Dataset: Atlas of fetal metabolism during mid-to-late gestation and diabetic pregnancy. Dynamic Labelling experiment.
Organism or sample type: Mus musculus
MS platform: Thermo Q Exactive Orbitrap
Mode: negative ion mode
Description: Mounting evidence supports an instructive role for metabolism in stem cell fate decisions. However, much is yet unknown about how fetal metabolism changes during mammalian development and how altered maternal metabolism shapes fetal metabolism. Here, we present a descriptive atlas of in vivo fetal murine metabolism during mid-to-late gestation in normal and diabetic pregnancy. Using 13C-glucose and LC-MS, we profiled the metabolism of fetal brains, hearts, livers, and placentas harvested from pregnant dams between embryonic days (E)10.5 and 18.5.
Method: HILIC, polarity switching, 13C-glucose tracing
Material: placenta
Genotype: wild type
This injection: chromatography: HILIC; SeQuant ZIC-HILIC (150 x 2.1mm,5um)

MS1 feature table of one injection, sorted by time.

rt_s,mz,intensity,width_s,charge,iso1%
246,269.978,1.6e5,26,-,-
246,89.032,1.4e5,16,-,-
246,192.997,1.2e5,29,-,-
246,203.102,1.2e5,39,-,-
246,150.022,7.2e4,26,-,-
246,271.974,6.0e4,23,-,-
246,89.015,5.6e4,23,-,-
246,306.057,3.6e4,29,-,-
246,192.000,3.4e4,26,-,-
246,333.093,3.4e4,20,-,-
246,239.070,3.3e4,26,-,-
246,372.969,3.2e4,36,-,-
246,133.030,2.6e4,20,-,-
246,495.116,2.4e4,23,-,-
246,154.050,2.3e4,39,-,-
246,292.191,2.2e4,210,-,-
246,300.111,2.2e4,20,-,-
246,325.183,2.1e4,135,-,-
246,200.172,1.3e4,78,-,-
250,288.985,1.6e5,26,-,-
250,328.044,1.5e5,45,1,13
250,245.077,1.4e5,29,1,17
250,244.129,1.4e5,71,1,14
250,298.989,1.3e5,20,-,-
250,89.028,1.1e5,29,-,-
250,292.139,1.0e5,39,-,-
250,73.028,8.5e4,93,-,-
250,89.017,7.6e4,33,-,-
250,89.036,5.4e4,16,-,-
250,327.084,5.1e4,65,-,-
250,91.039,5.0e4,20,-,-
250,110.023,5.0e4,36,-,-
250,222.010,4.9e4,16,-,-
250,89.012,4.8e4,26,-,-
250,296.099,4.8e4,39,-,-
250,89.029,4.5e4,19,-,-
250,343.094,4.1e4,16,-,-
250,272.971,3.5e4,23,-,-
250,258.078,3.1e4,23,-,-
250,148.989,3.0e4,16,-,-
250,481.192,2.6e4,23,-,-
250,260.917,2.4e4,139,-,-
250,134.022,2.2e4,20,-,-
250,301.055,2.1e4,29,-,-
250,336.326,1.8e4,74,-,-
250,264.160,1.5e4,113,-,-
253,293.051,1.8e5,13,-,-
253,199.036,1.4e5,29,-,-
253,346.118,1.4e5,19,-,-
253,71.012,1.2e5,36,-,-
253,350.108,9.5e4,42,-,-
253,136.027,8.8e4,26,-,-
253,89.013,8.7e4,26,-,-
253,324.074,8.2e4,19,-,-
253,262.086,5.9e4,36,-,-
253,188.060,4.6e4,20,-,-
253,404.130,4.5e4,29,-,-
253,413.166,4.5e4,26,-,-
253,197.004,3.7e4,16,-,-
253,92.024,3.4e4,32,-,-
253,359.123,3.0e4,23,-,-
253,172.986,2.9e4,19,-,-
253,330.129,2.9e4,32,-,-
253,172.060,2.8e4,64,-,-
253,177.091,1.7e4,103,-,-
253,188.055,1.7e4,42,-,-
253,153.091,1.7e4,64,-,-
256,387.076,1.2e5,16,-,-
256,223.038,1.2e5,26,-,-
256,217.034,1.1e5,26,-,-
256,198.112,8.4e4,36,-,-
256,202.028,6.7e4,29,-,-
256,290.092,5.8e4,16,-,-
256,360.128,5.4e4,16,-,-
256,162.022,4.8e4,23,-,-
256,89.033,4.8e4,23,-,-
256,375.021,4.2e4,23,-,-
256,372.103,3.9e4,16,-,-
256,235.038,3.4e4,29,-,-
256,386.181,3.3e4,106,-,-
256,235.081,2.8e4,36,-,-
256,386.079,2.4e4,13,-,-
256,319.026,2.1e4,13,-,-
256,205.090,2.1e4,26,-,-
256,207.138,1.7e4,67,-,-
256,229.082,1.6e4,22,-,-
256,247.092,1.6e4,32,-,-
256,260.129,1.5e4,48,-,-
259,298.023,1.3e5,16,-,-
259,230.113,1.2e5,35,1,11
259,184.071,9.0e4,38,-,-
259,270.101,7.5e4,19,-,-
259,79.956,7.4e4,35,-,-
259,113.023,7.4e4,32,-,-
259,226.082,7.4e4,32,-,-
259,144.974,6.7e4,45,-,-
259,176.070,4.6e4,36,-,-
259,237.087,4.2e4,26,-,-
259,159.028,3.5e4,39,-,-
259,670.338,3.4e4,13,-,-
